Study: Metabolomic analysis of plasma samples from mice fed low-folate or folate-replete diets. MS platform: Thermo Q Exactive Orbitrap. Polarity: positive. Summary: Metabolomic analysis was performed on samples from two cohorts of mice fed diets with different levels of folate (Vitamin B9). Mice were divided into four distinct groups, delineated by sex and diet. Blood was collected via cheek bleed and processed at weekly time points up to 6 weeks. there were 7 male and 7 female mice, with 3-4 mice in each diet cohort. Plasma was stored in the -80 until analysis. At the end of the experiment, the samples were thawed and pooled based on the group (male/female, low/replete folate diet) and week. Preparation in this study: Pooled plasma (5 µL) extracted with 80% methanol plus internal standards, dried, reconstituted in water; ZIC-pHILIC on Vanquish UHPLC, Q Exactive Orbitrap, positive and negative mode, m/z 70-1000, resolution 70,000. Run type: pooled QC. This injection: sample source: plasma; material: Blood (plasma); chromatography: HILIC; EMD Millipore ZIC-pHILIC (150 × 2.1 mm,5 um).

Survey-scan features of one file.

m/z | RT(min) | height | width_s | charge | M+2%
167.107 | 17.77 | 6.2e4 | 64 | - | -
251.047 | 17.77 | 5.0e4 | 7 | - | -
167.082 | 17.77 | 4.1e4 | 6 | - | -
186.944 | 17.79 | 2.1e5 | 44 | - | -
250.892 | 17.79 | 1.6e5 | 17 | - | -
226.937 | 17.79 | 1.2e5 | 23 | - | -
154.044 | 17.79 | 1.2e5 | 336 | - | -
74.060 | 17.79 | 1.1e5 | 348 | - | -
136.950 | 17.79 | 8.0e4 | 98 | - | -
202.922 | 17.81 | 2.3e5 | 56 | - | -
202.934 | 17.81 | 9.5e4 | 29 | - | -
317.997 | 17.81 | 5.0e4 | 11 | - | -
81.045 | 17.81 | 4.3e4 | 19 | - | -
268.893 | 17.83 | 1.5e5 | 29 | - | -
308.886 | 17.83 | 1.1e5 | 10 | - | -
266.914 | 17.83 | 9.3e4 | 29 | - | -
398.872 | 17.83 | 6.8e4 | 8 | - | -
100.112 | 17.83 | 6.3e4 | 27 | - | -
184.920 | 17.83 | 5.9e4 | 23 | - | -
402.015 | 17.83 | 5.7e4 | 6 | - | -
414.849 | 17.83 | 5.6e4 | 8 | - | -
143.082 | 17.83 | 5.5e4 | 19 | - | -
357.989 | 17.83 | 5.0e4 | 11 | - | -
290.884 | 17.85 | 1.5e5 | 12 | - | -
194.118 | 17.85 | 1.5e5 | 5 | - | -
292.908 | 17.85 | 1.3e5 | 15 | - | -
356.856 | 17.85 | 1.1e5 | 11 | - | -
374.857 | 17.85 | 1.0e5 | 11 | - | -
396.848 | 17.85 | 8.1e4 | 12 | - | -
335.157 | 17.85 | 6.5e4 | 93 | - | -
218.949 | 17.85 | 6.3e4 | 8 | - | -
167.034 | 17.85 | 5.9e4 | 49 | - | -
186.912 | 17.85 | 4.6e4 | 17 | - | -
358.880 | 17.87 | 7.7e4 | 10 | - | -
464.844 | 17.87 | 6.6e4 | 7 | - | -
462.820 | 17.87 | 6.5e4 | 8 | - | -
212.164 | 17.87 | 4.5e4 | 8 | - | -
152.071 | 17.87 | 4.0e4 | 19 | - | -
212.178 | 17.89 | 1.0e5 | 23 | - | -
129.066 | 17.89 | 8.6e4 | 335 | - | -
115.075 | 17.89 | 6.8e4 | 69 | - | -
158.118 | 17.89 | 6.0e4 | 8 | - | -
118.094 | 17.89 | 4.4e4 | 30 | - | -
220.182 | 17.89 | 4.2e4 | 7 | - | -
156.138 | 17.93 | 7.7e4 | 372 | - | -
159.113 | 17.93 | 4.4e4 | 11 | - | -
316.188 | 17.95 | 1.3e5 | 30 | - | -
215.223 | 17.95 | 4.8e4 | 5 | - | -
791.791 | 17.97 | 1.7e5 | 17 | - | -
771.781 | 17.97 | 1.2e5 | 19 | - | -
667.792 | 17.97 | 1.2e5 | 22 | - | -
948.765 | 17.97 | 1.0e5 | 17 | - | -
685.827 | 17.97 | 9.0e4 | 19 | - | -
959.756 | 17.97 | 7.4e4 | 20 | - | -
286.928 | 17.97 | 5.8e4 | 28 | - | -
488.838 | 17.99 | 1.1e5 | 23 | - | -
398.884 | 17.99 | 1.1e5 | 24 | - | -
729.792 | 17.99 | 9.8e4 | 22 | - | -
853.791 | 17.99 | 8.9e4 | 19 | - | -
166.123 | 17.99 | 7.3e4 | 200 | - | -
393.290 | 17.99 | 7.0e4 | 223 | - | -
135.107 | 17.99 | 6.4e4 | 26 | - | -
234.089 | 17.99 | 6.3e4 | 17 | - | -
144.993 | 17.99 | 6.2e4 | 54 | - | -
784.732 | 18.01 | 1.8e5 | 19 | - | -
550.838 | 18.01 | 1.6e5 | 24 | - | -
171.099 | 18.01 | 1.6e5 | 23 | - | -
354.895 | 18.01 | 1.5e5 | 29 | - | -
742.756 | 18.01 | 1.2e5 | 22 | - | -
921.713 | 18.01 | 7.0e4 | 17 | - | -
606.294 | 18.01 | 6.8e4 | 14 | - | -
941.717 | 18.01 | 6.2e4 | 13 | - | -
654.828 | 18.03 | 2.9e5 | 23 | - | -
570.846 | 18.03 | 2.4e5 | 26 | - | -
623.828 | 18.03 | 1.6e5 | 23 | - | -
632.846 | 18.03 | 1.5e5 | 26 | - | -
866.757 | 18.03 | 1.2e5 | 18 | - | -
709.782 | 18.03 | 1.1e5 | 23 | - | -
601.847 | 18.03 | 9.7e4 | 22 | - | -
393.863 | 18.03 | 8.6e4 | 23 | - | -
447.849 | 18.03 | 8.2e4 | 26 | - | -
815.746 | 18.03 | 8.2e4 | 17 | - | -
208.001 | 18.03 | 8.1e4 | 14 | - | -
381.877 | 18.03 | 8.0e4 | 25 | - | -
211.169 | 18.03 | 5.7e4 | 22 | - | -
711.755 | 18.05 | 3.0e5 | 19 | - | -
128.948 | 18.05 | 2.6e5 | 8 | - | -
822.792 | 18.05 | 2.0e5 | 18 | - | -
731.751 | 18.05 | 1.7e5 | 22 | - | -
464.882 | 18.05 | 1.6e5 | 26 | - | -
656.801 | 18.05 | 1.4e5 | 22 | - | -
817.719 | 18.05 | 1.3e5 | 17 | - | -
128.960 | 18.05 | 1.1e5 | 14 | - | -
140.972 | 18.05 | 1.1e5 | 31 | - | -
917.765 | 18.05 | 9.8e4 | 19 | - | -
939.747 | 18.05 | 9.4e4 | 19 | - | -
908.745 | 18.05 | 8.8e4 | 7 | - | -
932.702 | 18.05 | 7.2e4 | 22 | - | -
636.792 | 18.07 | 3.0e5 | 24 | - | -
499.828 | 18.07 | 2.5e5 | 23 | - | -
203.223 | 18.07 | 2.2e5 | 247 | - | -
213.109 | 18.07 | 1.8e5 | 18 | - | -
665.819 | 18.07 | 1.8e5 | 22 | - | -
645.810 | 18.07 | 1.4e5 | 22 | - | -
250.177 | 18.07 | 1.4e5 | 34 | - | -
950.736 | 18.07 | 1.3e5 | 22 | - | -
583.810 | 18.07 | 1.3e5 | 23 | - | -
875.774 | 18.07 | 1.2e5 | 20 | - | -
643.837 | 18.07 | 1.1e5 | 22 | - | -
212.936 | 18.07 | 1.0e5 | 16 | - | -
466.856 | 18.07 | 1.0e5 | 26 | - | -
362.023 | 18.07 | 8.7e4 | 37 | - | -
968.774 | 18.07 | 7.0e4 | 25 | - | -
80.049 | 18.07 | 6.8e4 | 198 | - | -
162.929 | 18.07 | 6.3e4 | 23 | - | -
700.764 | 18.07 | 6.2e4 | 19 | - | -
342.886 | 18.07 | 5.9e4 | 25 | - | -
220.182 | 18.07 | 5.3e4 | 13 | - | -
358.892 | 18.09 | 3.0e5 | 25 | - | -
256.059 | 18.09 | 2.9e5 | 18 | - | -
738.810 | 18.09 | 2.2e5 | 22 | - | -
678.768 | 18.09 | 2.0e5 | 22 | - | -
698.765 | 18.09 | 2.0e5 | 25 | - | -
420.866 | 18.09 | 1.9e5 | 29 | - | -
634.819 | 18.09 | 1.8e5 | 23 | - | -
760.791 | 18.09 | 1.6e5 | 20 | - | -
826.737 | 18.09 | 1.5e5 | 24 | - | -
833.783 | 18.09 | 1.4e5 | 14 | - | -
253.059 | 18.09 | 1.3e5 | 19 | - | -
870.702 | 18.09 | 1.3e5 | 20 | - | -
886.764 | 18.09 | 1.2e5 | 19 | - | -
855.764 | 18.09 | 1.1e5 | 20 | - | -
180.964 | 18.09 | 9.8e4 | 36 | - | -
773.754 | 18.09 | 9.6e4 | 8 | - | -
317.997 | 18.09 | 9.2e4 | 13 | - | -
769.810 | 18.09 | 9.0e4 | 19 | - | -
447.346 | 18.09 | 8.4e4 | 37 | - | -
192.131 | 18.09 | 7.7e4 | 293 | - | -
252.144 | 18.09 | 4.5e4 | 12 | - | -
296.051 | 18.11 | 2.9e5 | 15 | - | -
486.864 | 18.11 | 2.4e5 | 28 | - | -
698.791 | 18.11 | 2.2e5 | 24 | - | -
720.774 | 18.11 | 2.1e5 | 20 | - | -
687.800 | 18.11 | 1.8e5 | 18 | - | -
561.828 | 18.11 | 1.7e5 | 22 | - | -
804.756 | 18.11 | 1.6e5 | 22 | - | -
718.801 | 18.11 | 1.5e5 | 18 | - | -
844.772 | 18.11 | 1.5e5 | 20 | - | -
811.802 | 18.11 | 1.3e5 | 16 | - | -
762.763 | 18.11 | 1.1e5 | 16 | - | -
990.756 | 18.11 | 1.0e5 | 19 | - | -
897.755 | 18.11 | 1.0e5 | 17 | - | -
813.773 | 18.11 | 1.0e5 | 19 | - | -
800.810 | 18.11 | 9.7e4 | 23 | - | -
824.765 | 18.11 | 8.9e4 | 18 | - | -
199.169 | 18.11 | 8.9e4 | 304 | - | -
976.664 | 18.11 | 8.2e4 | 23 | - | -
848.717 | 18.11 | 8.2e4 | 15 | - | -
301.141 | 18.11 | 6.0e4 | 22 | - | -
216.066 | 18.11 | 5.7e4 | 25 | - | -
162.076 | 18.11 | 4.5e4 | 11 | - | -
141.066 | 18.11 | 4.3e4 | 18 | - | -
676.809 | 18.13 | 2.9e5 | 25 | - | -
541.819 | 18.13 | 2.9e5 | 23 | - | -
296.918 | 18.13 | 2.8e5 | 18 | - | -
625.787 | 18.13 | 2.5e5 | 19 | - | -
707.809 | 18.13 | 1.9e5 | 19 | - | -
435.855 | 18.13 | 1.9e5 | 24 | - | -
928.756 | 18.13 | 1.8e5 | 13 | - | -
782.773 | 18.13 | 1.8e5 | 23 | - | -
581.838 | 18.13 | 1.7e5 | 22 | - | -
179.066 | 18.13 | 1.7e5 | 13 | - | -
906.775 | 18.13 | 1.5e5 | 24 | - | -
128.992 | 18.13 | 1.5e5 | 14 | - | -
802.783 | 18.13 | 1.4e5 | 16 | - | -
716.828 | 18.13 | 1.3e5 | 24 | - | -
864.782 | 18.13 | 1.2e5 | 18 | - | -
740.782 | 18.13 | 9.7e4 | 22 | - | -
884.792 | 18.13 | 9.2e4 | 18 | - | -
341.885 | 18.13 | 9.2e4 | 25 | - | -
208.154 | 18.13 | 8.6e4 | 47 | - | -
526.883 | 18.13 | 8.3e4 | 23 | - | -
895.783 | 18.13 | 8.3e4 | 16 | - | -
214.149 | 18.13 | 7.1e4 | 12 | - | -
647.781 | 18.13 | 6.5e4 | 14 | - | -
466.841 | 18.15 | 1.9e5 | 25 | - | -
572.805 | 18.15 | 1.4e5 | 20 | - | -
696.819 | 18.15 | 1.2e5 | 22 | - | -
413.859 | 18.15 | 1.1e5 | 23 | - | -
727.819 | 18.15 | 9.8e4 | 20 | - | -
548.865 | 18.15 | 9.7e4 | 29 | - | -
163.075 | 18.15 | 9.1e4 | 310 | - | -
751.772 | 18.15 | 8.2e4 | 18 | - | -
234.065 | 18.15 | 5.9e4 | 28 | - | -
215.223 | 18.15 | 5.4e4 | 14 | - | -
603.819 | 18.17 | 1.6e5 | 22 | - | -
612.837 | 18.17 | 1.6e5 | 20 | - | -
519.839 | 18.17 | 1.6e5 | 23 | - | -
780.801 | 18.17 | 1.4e5 | 20 | - | -
539.847 | 18.17 | 1.2e5 | 25 | - | -
749.800 | 18.17 | 1.2e5 | 22 | - | -
413.266 | 18.17 | 9.9e4 | 35 | - | -
837.719 | 18.17 | 9.8e4 | 19 | - | -
497.855 | 18.17 | 8.2e4 | 23 | - | -
477.846 | 18.17 | 7.8e4 | 28 | - | -
441.297 | 18.17 | 7.8e4 | 46 | - | -
793.763 | 18.17 | 7.4e4 | 7 | - | -
923.684 | 18.17 | 7.1e4 | 10 | - | -
167.034 | 18.17 | 5.1e4 | 16 | - | -
274.931 | 18.17 | 4.9e4 | 19 | - | -
275.164 | 18.17 | 4.3e4 | 13 | - | -
594.801 | 18.19 | 1.4e5 | 23 | - | -
795.736 | 18.19 | 8.2e4 | 22 | - | -
553.814 | 18.19 | 7.6e4 | 22 | - | -
890.702 | 18.19 | 5.3e4 | 8 | - | -
954.682 | 18.21 | 1.4e5 | 26 | - | -
406.202 | 18.21 | 1.1e5 | 106 | - | -
96.064 | 18.21 | 7.9e4 | 63 | - | -
102.091 | 18.21 | 6.1e4 | 116 | - | -
119.086 | 18.23 | 5.8e4 | 51 | - | -
159.113 | 18.23 | 4.9e4 | 50 | - | -
100.112 | 18.23 | 4.0e4 | 14 | - | -
398.872 | 18.25 | 4.8e4 | 6 | - | -
464.844 | 18.27 | 5.2e4 | 8 | - | -
81.045 | 18.27 | 5.1e4 | 69 | - | -
308.885 | 18.29 | 6.3e4 | 13 | - | -
135.107 | 18.29 | 5.4e4 | 7 | - | -
193.095 | 18.31 | 7.4e4 | 22 | - | -
642.800 | 18.31 | 7.1e4 | 10 | - | -
126.074 | 18.31 | 5.7e4 | 91 | - | -
147.984 | 18.31 | 4.0e4 | 14 | - | -
470.865 | 18.33 | 1.6e5 | 12 | - | -
268.893 | 18.33 | 7.9e4 | 23 | - | -
226.937 | 18.33 | 7.8e4 | 17 | - | -
292.908 | 18.33 | 7.6e4 | 16 | - | -
748.765 | 18.33 | 5.6e4 | 8 | - | -
374.856 | 18.33 | 5.5e4 | 15 | - | -
280.162 | 18.33 | 5.4e4 | 23 | - | -
620.819 | 18.33 | 4.5e4 | 7 | - | -
180.102 | 18.33 | 4.4e4 | 25 | - | -
536.837 | 18.35 | 1.4e5 | 11 | - | -
568.784 | 18.35 | 9.5e4 | 16 | - | -
576.829 | 18.35 | 7.7e4 | 8 | - | -
358.880 | 18.35 | 5.5e4 | 17 | - | -
492.873 | 18.35 | 5.2e4 | 7 | - | -
364.900 | 18.37 | 3.0e5 | 12 | - | -
430.872 | 18.37 | 2.3e5 | 12 | - | -
502.813 | 18.37 | 1.1e5 | 18 | - | -
237.196 | 18.37 | 6.3e4 | 101 | - | -
408.890 | 18.37 | 5.1e4 | 6 | - | -
98.060 | 18.37 | 4.9e4 | 103 | - | -
190.108 | 18.37 | 3.8e4 | 8 | - | -
608.777 | 18.37 | 3.7e4 | 17 | - | -
192.965 | 18.39 | 2.1e5 | 11 | - | -
334.874 | 18.39 | 7.3e4 | 30 | - | -
418.856 | 18.39 | 6.0e4 | 17 | - | -
257.935 | 18.39 | 5.9e4 | 5 | - | -
218.944 | 18.39 | 5.6e4 | 6 | - | -
454.891 | 18.39 | 5.2e4 | 10 | - | -
116.016 | 18.39 | 4.2e4 | 19 | - | -
253.180 | 18.39 | 4.1e4 | 12 | - | -
140.082 | 18.39 | 4.1e4 | 11 | - | -
348.927 | 18.41 | 1.0e5 | 10 | - | -
308.934 | 18.41 | 9.5e4 | 7 | - | -
152.972 | 18.41 | 8.7e4 | 16 | - | -
414.898 | 18.41 | 8.2e4 | 10 | - | -
100.039 | 18.41 | 5.8e4 | 106 | - | -
212.164 | 18.41 | 4.8e4 | 11 | - | -
396.848 | 18.43 | 2.5e5 | 23 | - | -
228.007 | 18.43 | 2.1e5 | 62 | - | -
242.963 | 18.43 | 1.8e5 | 10 | - | -
457.271 | 18.43 | 6.3e4 | 34 | - | -
252.890 | 18.43 | 5.3e4 | 13 | - | -
135.106 | 18.43 | 5.2e4 | 22 | - | -
440.838 | 18.43 | 5.1e4 | 12 | - | -
674.746 | 18.43 | 5.1e4 | 7 | - | -
164.067 | 18.43 | 4.5e4 | 10 | - | -
98.984 | 18.43 | 4.4e4 | 12 | - | -
298.929 | 18.43 | 4.0e4 | 5 | - | -
218.103 | 18.45 | 1.8e5 | 19 | - | -
462.820 | 18.45 | 1.6e5 | 16 | - | -
212.178 | 18.45 | 1.1e5 | 28 | - | -
138.919 | 18.45 | 6.4e4 | 21 | - | -
292.882 | 18.45 | 5.8e4 | 26 | - | -
330.876 | 18.45 | 4.2e4 | 6 | - | -
121.028 | 18.45 | 3.8e4 | 19 | - | -
268.902 | 18.45 | 3.8e4 | 23 | - | -
584.758 | 18.47 | 6.8e4 | 15 | - | -
139.087 | 18.47 | 4.7e4 | 16 | - | -
224.912 | 18.49 | 1.1e5 | 18 | - | -
518.786 | 18.49 | 8.8e4 | 17 | - | -
232.040 | 18.49 | 6.9e4 | 17 | - | -
146.926 | 18.51 | 2.3e5 | 29 | - | -
429.240 | 18.51 | 9.4e4 | 30 | - | -
422.176 | 18.51 | 8.7e4 | 28 | - | -
250.037 | 18.51 | 7.2e4 | 35 | - | -
210.089 | 18.51 | 6.9e4 | 23 | - | -
673.228 | 18.51 | 5.4e4 | 7 | - | -
273.910 | 18.51 | 4.7e4 | 15 | - | -
212.061 | 18.51 | 4.3e4 | 13 | - | -
478.794 | 18.53 | 1.4e5 | 21 | - | -
494.768 | 18.53 | 1.0e5 | 16 | - | -
259.130 | 18.53 | 6.2e4 | 19 | - | -
150.121 | 18.53 | 5.3e4 | 56 | - | -
277.179 | 18.53 | 4.6e4 | 23 | - | -
254.045 | 18.53 | 4.1e4 | 19 | - | -
198.923 | 18.55 | 2.2e5 | 17 | - | -
160.967 | 18.55 | 1.0e5 | 27 | - | -
245.979 | 18.55 | 9.4e4 | 13 | - | -
266.151 | 18.55 | 7.6e4 | 27 | - | -
351.131 | 18.55 | 6.1e4 | 28 | - | -
284.837 | 18.55 | 5.9e4 | 12 | - | -
216.868 | 18.55 | 5.6e4 | 12 | - | -
372.829 | 18.57 | 2.7e5 | 21 | - | -
332.162 | 18.57 | 9.6e4 | 23 | - | -
308.856 | 18.57 | 8.1e4 | 18 | - | -
229.119 | 18.57 | 5.5e4 | 26 | - | -
72.081 | 18.57 | 4.7e4 | 12 | - | -
390.801 | 18.57 | 4.6e4 | 11 | - | -
388.803 | 18.59 | 1.9e5 | 13 | - | -
178.873 | 18.59 | 1.8e5 | 13 | - | -
412.822 | 18.59 | 1.6e5 | 21 | - | -
338.806 | 18.59 | 1.0e5 | 12 | - | -
268.864 | 18.59 | 8.3e4 | 17 | - | -
444.770 | 18.59 | 8.0e4 | 15 | - | -
510.742 | 18.59 | 6.9e4 | 13 | - | -
374.828 | 18.59 | 5.3e4 | 9 | - | -
115.095 | 18.59 | 4.8e4 | 21 | - | -
450.804 | 18.59 | 4.6e4 | 11 | - | -
94.930 | 18.61 | 2.9e5 | 16 | - | -
322.832 | 18.61 | 2.6e5 | 15 | - | -
200.894 | 18.61 | 1.7e5 | 18 | - | -
78.956 | 18.61 | 1.5e5 | 27 | - | -
428.796 | 18.61 | 1.4e5 | 16 | - | -
298.813 | 18.61 | 1.0e5 | 10 | - | -
404.777 | 18.61 | 8.8e4 | 11 | - | -
277.095 | 18.61 | 7.5e4 | 27 | - | -
462.146 | 18.61 | 7.4e4 | 125 | - | -
324.830 | 18.61 | 7.3e4 | 11 | - | -
534.761 | 18.61 | 5.9e4 | 12 | - | -
366.821 | 18.61 | 5.1e4 | 11 | - | -
456.812 | 18.61 | 4.9e4 | 19 | - | -
550.735 | 18.61 | 4.0e4 | 10 | - | -
461.138 | 18.64 | 1.1e5 | 35 | - | -
253.052 | 18.64 | 6.7e4 | 30 | - | -
195.123 | 18.64 | 5.8e4 | 69 | - | -
190.107 | 18.64 | 5.6e4 | 27 | - | -
96.928 | 18.64 | 4.9e4 | 11 | - | -
234.869 | 18.64 | 4.8e4 | 9 | - | -
127.112 | 18.64 | 4.1e4 | 15 | - | -
250.064 | 18.66 | 7.2e4 | 29 | - | -
182.949 | 18.66 | 6.1e4 | 44 | - | -
135.107 | 18.66 | 5.8e4 | 23 | - | -
185.092 | 18.66 | 4.5e4 | 16 | - | -
177.055 | 18.66 | 4.5e4 | 19 | - | -
215.223 | 18.66 | 4.1e4 | 15 | - | -
434.830 | 18.66 | 4.1e4 | 18 | - | -
138.091 | 18.66 | 4.0e4 | 11 | - | -
267.999 | 18.66 | 3.9e4 | 7 | - | -
452.321 | 18.68 | 4.9e4 | 10 | - | -
192.138 | 18.68 | 3.7e4 | 16 | - | -
184.920 | 18.70 | 2.0e5 | 32 | - | -
350.848 | 18.70 | 5.7e4 | 19 | - | -
312.900 | 18.70 | 5.4e4 | 34 | - | -
272.033 | 18.70 | 5.3e4 | 30 | - | -
324.858 | 18.70 | 5.0e4 | 16 | - | -
312.025 | 18.70 | 4.8e4 | 11 | - | -
253.180 | 18.70 | 4.6e4 | 13 | - | -
390.829 | 18.70 | 4.6e4 | 11 | - | -
250.061 | 18.72 | 5.5e4 | 27 | - | -
168.102 | 18.72 | 4.7e4 | 66 | - | -
251.048 | 18.74 | 6.7e4 | 54 | - | -
202.918 | 18.76 | 6.9e4 | 26 | - | -
151.097 | 18.76 | 6.3e4 | 118 | - | -
220.182 | 18.76 | 5.9e4 | 101 | - | -
460.822 | 18.76 | 4.7e4 | 15 | - | -
167.082 | 18.76 | 4.2e4 | 30 | - | -
114.066 | 18.76 | 3.8e4 | 15 | - | -
209.069 | 18.78 | 1.3e5 | 87 | - | -
218.896 | 18.80 | 9.0e4 | 36 | - | -
212.074 | 18.80 | 5.1e4 | 17 | - | -
198.112 | 18.82 | 6.5e4 | 109 | - | -
98.984 | 18.82 | 5.1e4 | 84 | - | -
242.910 | 18.82 | 4.6e4 | 22 | - | -
252.997 | 18.82 | 4.5e4 | 43 | - | -
252.890 | 18.82 | 4.5e4 | 15 | - | -
275.164 | 18.82 | 4.4e4 | 8 | - | -
212.112 | 18.84 | 1.0e5 | 96 | - | -
360.864 | 18.84 | 5.5e4 | 70 | - | -
237.911 | 18.84 | 4.5e4 | 36 | - | -
200.164 | 18.86 | 5.3e4 | 79 | - | -
116.016 | 18.86 | 4.5e4 | 17 | - | -
99.055 | 18.88 | 7.0e4 | 315 | - | -
171.100 | 18.88 | 5.1e4 | 35 | - | -
140.971 | 18.88 | 4.7e4 | 74 | - | -
133.086 | 18.88 | 4.7e4 | 101 | - | -
401.247 | 18.88 | 4.6e4 | 6 | - | -
139.087 | 18.88 | 4.5e4 | 6 | - | -
296.051 | 18.90 | 7.1e4 | 74 | - | -
169.097 | 18.90 | 4.1e4 | 30 | - | -
